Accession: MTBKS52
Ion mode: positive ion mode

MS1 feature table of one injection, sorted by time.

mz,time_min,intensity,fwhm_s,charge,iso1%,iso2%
680.670,15.88,2.8e1,9,-,-,-
101.011,15.88,1.7e1,6,-,-,-
399.322,15.88,1.5e1,6,-,-,-
591.560,15.89,4.3e1,7,-,-,-
674.654,15.89,3.6e1,6,-,-,-
672.640,15.89,2.8e1,10,-,-,-
498.510,15.89,2.3e1,3,-,-,-
548.509,15.90,4.1e1,10,-,-,-
407.332,15.90,2.9e1,4,-,-,-
563.536,15.90,2.9e1,6,-,-,-
555.567,15.90,2.7e1,7,-,-,-
698.641,15.90,2.3e1,6,-,-,-
528.538,15.90,2.3e1,5,-,-,-
530.468,15.90,1.5e1,3,-,-,-
102.129,15.90,1.5e1,4,-,-,-
273.163,15.90,1.4e1,5,-,-,-
606.590,15.91,6.4e1,15,-,-,-
538.531,15.91,6.2e1,9,-,-,-
619.582,15.91,3.2e1,4,-,-,-
633.414,15.91,2.2e1,5,-,-,-
689.675,15.91,1.7e1,4,-,-,-
600.425,15.91,3.2e1,6,-,-,-
487.361,15.91,1.7e1,6,-,-,-
703.688,15.91,1.7e1,4,-,-,-
592.579,15.92,6.4e1,5,-,-,-
622.608,15.92,5.9e1,13,-,-,-
623.613,15.92,4.3e1,4,-,-,-
551.517,15.92,3.5e1,9,-,-,-
656.603,15.92,2.9e1,5,-,-,-
614.567,15.92,2.7e1,4,-,-,-
401.278,15.92,2.2e1,15,-,-,-
618.417,15.92,1.8e1,5,-,-,-
145.957,15.93,3.3e1,3,-,-,-
642.582,15.93,3.2e1,4,-,-,-
494.470,15.93,2.7e1,4,-,-,-
716.691,15.93,2.3e1,3,-,-,-
544.477,15.93,2.2e1,8,-,-,-
136.026,15.93,1.5e1,4,-,-,-
618.588,15.94,5.7e1,10,-,-,-
646.617,15.94,5.1e1,7,-,-,-
624.628,15.94,4.4e1,5,-,-,-
630.596,15.94,4.1e1,5,-,-,-
603.553,15.94,3.7e1,8,-,-,-
640.576,15.94,2.7e1,6,-,-,-
927.226,15.94,2.5e1,5,-,-,-
651.640,15.94,2.3e1,7,-,-,-
684.627,15.94,2.0e1,3,-,-,-
380.337,15.94,2.0e1,6,-,-,-
492.447,15.94,1.4e1,3,-,-,-
632.609,15.95,5.8e1,17,-,-,-
591.550,15.95,4.8e1,10,-,-,-
610.624,15.95,4.8e1,5,-,-,-
380.208,15.95,4.5e1,4,-,-,-
101.509,15.95,1.9e1,4,-,-,-
136.022,15.95,1.6e1,5,-,-,-
170.092,15.95,1.1e1,4,-,-,-
607.587,15.96,4.4e1,8,-,-,-
647.629,15.96,3.3e1,4,-,-,-
628.576,15.96,3.0e1,9,-,-,-
631.589,15.96,2.8e1,3,-,-,-
527.430,15.96,1.4e1,6,-,-,-
576.545,15.97,6.3e1,7,-,-,-
574.529,15.97,4.9e1,17,-,-,-
536.518,15.97,4.7e1,5,-,-,-
692.680,15.97,3.0e1,4,-,-,-
688.650,15.97,2.9e1,3,-,-,-
547.483,15.97,2.4e1,6,-,-,-
506.458,15.97,2.2e1,5,-,-,-
928.238,15.97,1.4e1,5,-,-,-
582.586,15.97,6.6e1,19,-,-,-
526.530,15.97,3.8e1,10,-,-,-
384.343,15.97,3.5e1,9,-,-,-
938.592,15.97,3.1e1,10,-,-,-
629.557,15.97,2.9e1,8,-,-,-
586.531,15.97,2.9e1,7,-,-,-
649.630,15.97,2.8e1,7,-,-,-
669.610,15.97,2.3e1,5,-,-,-
545.485,15.97,1.8e1,5,-,-,-
514.530,15.97,1.7e1,11,-,-,-
716.192,15.97,1.4e1,3,-,-,-
937.571,15.98,4.8e1,8,-,-,-
140.997,15.98,4.3e1,22,-,-,-
560.521,15.98,3.4e1,4,-,-,-
182.965,15.98,3.2e1,4,-,-,-
666.670,15.98,2.7e1,3,-,-,-
556.571,15.98,2.5e1,8,-,-,-
466.419,15.98,2.0e1,5,-,-,-
558.491,15.98,1.8e1,4,-,-,-
708.730,15.98,1.3e1,5,-,-,-
813.504,15.99,4.0e1,4,-,-,-
609.600,15.99,3.9e1,2,-,-,-
633.604,15.99,3.7e1,5,-,-,-
569.575,15.99,3.6e1,9,-,-,-
615.547,15.99,2.7e1,7,-,-,-
570.584,15.99,2.5e1,6,-,-,-
496.483,15.99,2.5e1,9,-,-,-
482.454,15.99,1.9e1,4,-,-,-
671.618,15.99,1.6e1,3,-,-,-
514.520,15.99,1.4e1,4,-,-,-
550.525,16.00,6.5e1,5,-,-,-
662.652,16.00,5.1e1,9,-,-,-
540.541,16.00,4.8e1,7,-,-,-
565.545,16.00,3.6e1,7,-,-,-
537.510,16.00,3.1e1,6,-,-,-
668.612,16.00,2.3e1,5,-,-,-
694.710,16.00,2.1e1,5,-,-,-
590.558,16.01,6.4e1,15,-,-,-
568.573,16.01,5.9e1,24,-,-,-
512.504,16.01,3.8e1,9,-,-,-
567.562,16.01,3.4e1,4,-,-,-
494.462,16.01,2.4e1,5,-,-,-
538.526,16.02,6.2e1,7,-,-,-
635.610,16.02,4.2e1,4,-,-,-
579.562,16.02,3.5e1,9,-,-,-
642.572,16.02,2.7e1,4,-,-,-
535.488,16.02,2.6e1,9,-,-,-
622.619,16.02,6.0e1,4,-,-,-
577.542,16.02,3.8e1,3,-,-,-
714.662,16.02,1.9e1,5,-,-,-
568.576,16.03,5.2e1,5,-,-,-
588.544,16.03,4.4e1,9,-,-,-
500.511,16.03,1.8e1,8,-,-,-
650.392,16.03,1.6e1,3,-,-,-
524.509,16.04,4.2e1,4,-,-,-
141.981,16.04,3.4e1,6,-,-,-
670.619,16.04,2.7e1,5,-,-,-
102.129,16.04,2.1e1,5,-,-,-
687.658,16.04,2.0e1,4,-,-,-
443.329,16.04,1.9e1,7,-,-,-
142.998,16.04,1.2e1,4,-,-,-
606.599,16.05,7.0e1,3,-,-,-
616.563,16.05,4.7e1,8,-,-,-
574.519,16.05,4.1e1,16,-,-,-
644.611,16.05,3.9e1,9,-,-,-
563.525,16.05,3.3e1,12,-,-,-
657.578,16.05,2.2e1,4,-,-,-
399.307,16.05,1.9e1,2,-,-,-
648.638,16.06,6.1e1,6,-,-,-
228.196,16.06,5.7e1,4,-,-,-
554.564,16.06,5.5e1,6,-,-,-
350.284,16.06,3.5e1,3,-,-,-
716.701,16.06,1.8e1,5,-,-,-
332.292,16.07,5.1e1,5,-,-,-
522.493,16.07,4.5e1,8,-,-,-
630.585,16.07,4.0e1,9,-,-,-
182.190,16.07,3.5e1,24,-,-,-
631.594,16.07,3.2e1,11,-,-,-
684.625,16.07,2.9e1,4,-,-,-
638.651,16.08,4.2e1,4,-,-,-
642.602,16.08,3.4e1,5,-,-,-
561.515,16.08,2.3e1,4,-,-,-
186.979,16.08,2.1e1,9,-,-,-
310.573,16.08,2.0e1,4,-,-,-
625.629,16.08,2.0e1,5,-,-,-
408.319,16.08,1.2e1,3,-,-,-
624.639,16.08,5.0e1,4,-,-,-
617.569,16.08,3.7e1,4,-,-,-
539.528,16.08,3.6e1,15,-,-,-
645.598,16.08,2.6e1,3,-,-,-
547.498,16.08,2.1e1,10,-,-,-
223.988,16.08,1.7e1,7,-,-,-
470.461,16.08,1.3e1,4,-,-,-
544.464,16.08,1.3e1,7,-,-,-
480.455,16.08,1.1e1,7,-,-,-
536.506,16.09,4.8e1,9,-,-,-
628.561,16.09,3.2e1,6,-,-,-
357.260,16.09,2.8e1,8,-,-,-
583.594,16.09,2.4e1,7,-,-,-
112.085,16.09,1.9e1,12,-,-,-
528.402,16.09,1.6e1,4,-,-,-
607.592,16.10,4.2e1,7,-,-,-
609.601,16.10,4.0e1,6,-,-,-
660.640,16.10,3.9e1,3,-,-,-
520.475,16.10,2.5e1,4,-,-,-
659.617,16.10,2.1e1,9,-,-,-
726.677,16.10,1.2e1,3,-,-,-
554.552,16.11,5.8e1,18,-,-,-
596.602,16.11,5.4e1,8,-,-,-
638.636,16.11,4.8e1,5,-,-,-
536.515,16.11,4.7e1,5,-,-,-
678.676,16.11,3.4e1,9,-,-,-
649.630,16.11,3.2e1,10,-,-,-
676.667,16.11,3.2e1,9,-,-,-
645.612,16.11,2.5e1,6,-,-,-
471.242,16.11,1.8e1,3,-,-,-
664.669,16.12,4.3e1,5,-,-,-
629.558,16.12,3.4e1,3,-,-,-
680.683,16.12,3.0e1,3,-,-,-
145.955,16.12,2.5e1,14,-,-,-
112.088,16.12,1.7e1,16,-,-,-
608.602,16.13,7.0e1,23,-,-,-
338.344,16.13,6.9e1,6,-,-,-
646.611,16.13,5.9e1,3,1,56,-
593.580,16.13,5.3e1,6,-,-,-
141.984,16.13,3.0e1,10,-,-,-
539.519,16.13,3.0e1,6,-,-,-
567.568,16.13,2.9e1,5,-,-,-
558.495,16.13,2.5e1,4,-,-,-
724.661,16.13,1.1e1,6,-,-,-
622.618,16.13,6.3e1,6,-,-,-
524.516,16.13,4.3e1,4,-,-,-
595.591,16.13,4.1e1,12,-,-,-
243.884,16.13,4.1e1,7,-,-,-
651.641,16.13,3.0e1,4,-,-,-
685.613,16.13,2.2e1,4,-,-,-
284.914,16.13,1.4e1,6,-,-,-
543.565,16.13,1.3e1,5,-,-,-
512.506,16.14,3.2e1,4,-,-,-
507.272,16.14,1.3e1,3,-,-,-
605.583,16.15,3.4e1,3,-,-,-
587.512,16.15,2.9e1,7,-,-,-
670.594,16.15,2.7e1,7,-,-,-
546.488,16.15,2.6e1,7,-,-,-
643.579,16.15,2.5e1,6,-,-,-
113.014,16.15,2.0e1,17,-,-,-
557.467,16.15,1.8e1,3,-,-,-
102.127,16.15,1.8e1,4,-,-,-
391.287,16.15,1.8e1,5,-,-,-
592.568,16.16,6.9e1,4,-,-,-
526.520,16.16,3.8e1,5,-,-,-
720.709,16.16,2.5e1,5,-,-,-
484.382,16.16,2.1e1,2,-,-,-
528.416,16.16,2.1e1,11,-,-,-
648.629,16.17,5.3e1,5,-,-,-
617.420,16.17,3.3e1,3,-,-,-
182.192,16.17,3.2e1,5,-,-,-
698.640,16.17,2.7e1,8,-,-,-
927.238,16.17,2.3e1,11,-,-,-
399.308,16.17,1.6e1,3,-,-,-
560.509,16.18,3.9e1,5,-,-,-
619.587,16.18,3.1e1,5,-,-,-
633.416,16.18,1.8e1,4,-,-,-
636.633,16.19,6.3e1,10,-,-,-
596.597,16.19,5.7e1,3,-,-,-
522.503,16.19,3.7e1,4,-,-,-
512.516,16.19,2.7e1,3,-,-,-
626.542,16.19,2.6e1,7,-,-,-
684.637,16.19,2.3e1,3,-,-,-
696.633,16.19,2.2e1,11,-,-,-
424.358,16.19,1.3e1,3,-,-,-
601.520,16.19,3.4e1,4,-,-,-
611.611,16.19,2.5e1,6,-,-,-
686.647,16.20,3.6e1,7,-,-,-
661.644,16.20,2.5e1,5,-,-,-
547.492,16.20,2.4e1,5,-,-,-
640.583,16.20,2.0e1,3,-,-,-
662.655,16.21,4.3e1,8,-,-,-
599.398,16.21,4.0e1,5,-,-,-
621.609,16.21,3.6e1,5,-,-,-
704.688,16.21,3.1e1,6,-,-,-
339.346,16.21,3.1e1,8,-,-,-
589.537,16.21,2.9e1,5,-,-,-
443.333,16.21,2.3e1,6,-,-,-
576.538,16.22,6.3e1,18,-,-,-
610.620,16.22,5.2e1,3,-,-,-
638.649,16.22,5.0e1,7,-,-,-
664.650,16.22,4.3e1,5,-,-,-
615.415,16.22,3.1e1,7,-,-,-
510.503,16.22,3.0e1,4,-,-,-
525.523,16.22,2.2e1,4,-,-,-
734.726,16.22,1.6e1,3,-,-,-
394.346,16.22,1.2e1,4,-,-,-
268.230,16.23,5.8e1,4,-,-,-
538.522,16.23,5.7e1,21,-,-,-
540.544,16.23,4.5e1,5,-,-,-
630.583,16.23,4.3e1,5,-,-,-
542.563,16.23,2.7e1,7,-,-,-
520.476,16.23,2.3e1,4,-,-,-
523.499,16.23,2.1e1,5,-,-,-
408.349,16.23,1.8e1,3,-,-,-
112.518,16.23,1.8e1,15,-,-,-
602.558,16.24,5.1e1,4,-,-,-
609.605,16.24,4.2e1,6,-,-,-
684.624,16.24,3.5e1,3,-,-,-
413.267,16.24,2.5e1,5,-,-,-
706.693,16.24,2.2e1,4,-,-,-
521.480,16.24,2.1e1,4,-,-,-
341.263,16.24,1.9e1,6,-,-,-
184.986,16.24,4.6e1,8,-,-,-
534.492,16.24,3.7e1,14,-,-,-
313.246,16.24,2.6e1,3,-,-,-
569.573,16.24,2.6e1,4,-,-,-
532.478,16.24,2.3e1,6,-,-,-
100.013,16.24,2.2e1,5,-,-,-
927.225,16.24,2.1e1,8,-,-,-
494.459,16.24,2.0e1,7,-,-,-
550.525,16.25,6.7e1,7,-,-,-
401.289,16.25,2.8e1,5,-,-,-
182.963,16.25,2.2e1,9,-,-,-
588.542,16.26,5.3e1,6,-,-,-
673.631,16.26,2.5e1,3,-,-,-
542.546,16.26,2.3e1,7,-,-,-
284.909,16.26,1.5e1,5,-,-,-
592.572,16.27,7.2e1,7,-,-,-
591.558,16.27,4.4e1,10,-,-,-
601.542,16.27,2.5e1,3,-,-,-
424.364,16.27,2.0e1,4,-,-,-
641.559,16.27,1.7e1,4,-,-,-
619.433,16.27,1.3e1,9,-,-,-
566.557,16.28,7.2e1,31,-,-,-
632.602,16.28,5.0e1,8,-,-,-
548.497,16.28,3.6e1,5,-,-,-
136.023,16.28,1.7e1,18,-,-,-
484.488,16.28,1.6e1,4,-,-,-
717.707,16.28,1.4e1,4,-,-,-
650.644,16.29,5.2e1,9,-,-,-
536.506,16.29,4.7e1,4,-,-,-
676.654,16.29,3.8e1,9,-,-,-
656.603,16.29,3.1e1,4,-,-,-
522.503,16.29,2.8e1,4,-,-,-
659.613,16.29,2.8e1,8,-,-,-
445.308,16.29,2.5e1,4,-,-,-
639.657,16.29,2.2e1,4,-,-,-
335.272,16.29,1.8e1,5,-,-,-
628.194,16.30,7.1e1,5,-,-,-
642.206,16.30,6.8e1,2,-,-,-
590.562,16.30,5.6e1,7,-,-,-
630.188,16.30,3.9e1,2,-,-,-
678.683,16.30,3.7e1,5,1,47,-
401.282,16.30,2.9e1,10,-,-,-
657.596,16.30,2.6e1,5,-,-,-
708.505,16.30,1.8e1,4,-,-,-
732.714,16.30,1.8e1,3,-,-,-
728.721,16.30,1.6e1,4,-,-,-
486.504,16.30,1.1e1,5,-,-,-
524.512,16.30,4.6e1,11,-,-,-
637.621,16.30,3.7e1,6,-,-,-
688.661,16.30,3.4e1,6,-,-,-
385.300,16.30,3.3e1,6,-,-,-
559.479,16.30,2.6e1,6,-,-,-
546.499,16.30,2.5e1,7,-,-,-
539.519,16.30,1.8e1,4,-,-,-
186.981,16.30,1.5e1,3,-,-,-
170.095,16.30,1.4e1,4,-,-,-
487.366,16.30,1.3e1,5,-,-,-
582.588,16.31,5.0e1,4,-,-,-
644.582,16.31,4.6e1,4,-,-,-
563.528,16.31,3.4e1,8,-,-,-
512.516,16.31,3.4e1,5,-,-,-
645.610,16.31,2.8e1,5,-,-,-
665.647,16.31,2.5e1,4,-,-,-
102.130,16.31,2.5e1,9,-,-,-
429.313,16.31,2.3e1,5,-,-,-
380.341,16.31,2.2e1,4,-,-,-
102.090,16.31,2.1e1,6,-,-,-
685.621,16.31,1.5e1,5,-,-,-
618.590,16.32,6.3e1,12,1,52,-
664.664,16.32,4.1e1,5,-,-,-
595.579,16.32,4.0e1,4,-,-,-
591.551,16.32,3.9e1,5,-,-,-
617.558,16.32,3.2e1,5,-,-,-
747.520,16.32,1.6e1,5,-,-,-
660.633,16.33,4.5e1,8,1,52,-
102.128,16.33,2.7e1,7,-,-,-
747.542,16.33,1.7e1,5,-,-,-
452.398,16.33,1.6e1,10,-,-,-
136.017,16.33,1.4e1,9,-,-,-
685.428,16.33,1.2e1,5,-,-,-
631.572,16.34,4.2e1,5,-,-,-
628.571,16.34,3.4e1,6,-,-,-
617.568,16.34,3.4e1,4,-,-,-
561.504,16.34,2.4e1,5,-,-,-
564.537,16.35,6.7e1,2,1,54,-
550.530,16.35,5.4e1,6,-,-,-
652.666,16.35,4.1e1,8,-,-,-
540.549,16.35,3.9e1,2,-,-,-
603.552,16.35,3.5e1,6,-,-,-
692.674,16.35,3.0e1,4,-,-,-
643.590,16.35,2.9e1,6,-,-,-
399.319,16.35,2.9e1,4,-,-,-
493.432,16.35,1.7e1,5,-,-,-
596.603,16.35,6.0e1,9,-,-,-
602.558,16.35,4.7e1,7,-,-,-
623.600,16.35,4.6e1,7,-,-,-
143.963,16.35,3.6e1,11,-,-,-
692.704,16.35,3.6e1,5,-,-,-
506.462,16.35,2.3e1,5,-,-,-
590.553,16.36,6.8e1,17,-,-,-
636.625,16.36,6.2e1,6,-,-,-
576.538,16.36,5.2e1,8,-,-,-
651.650,16.36,3.5e1,6,-,-,-
141.982,16.36,2.5e1,4,-,-,-
702.672,16.36,2.4e1,4,-,-,-
544.471,16.36,2.0e1,7,-,-,-
580.577,16.37,6.7e1,9,-,-,-
588.550,16.37,4.1e1,4,-,-,-
690.670,16.37,3.5e1,10,-,-,-
496.480,16.37,3.0e1,3,-,-,-
575.517,16.37,2.9e1,4,-,-,-
494.461,16.37,2.4e1,3,-,-,-
648.632,16.38,5.9e1,18,-,-,-
605.568,16.38,4.8e1,14,-,-,-
562.518,16.38,4.6e1,7,-,-,-
595.598,16.38,4.1e1,5,-,-,-
925.628,16.38,3.8e1,5,-,-,-
520.492,16.38,2.7e1,4,-,-,-
707.671,16.38,2.2e1,3,-,-,-
243.878,16.38,1.7e1,6,-,-,-
920.662,16.38,1.6e1,4,-,-,-
105.957,16.38,1.5e1,6,-,-,-
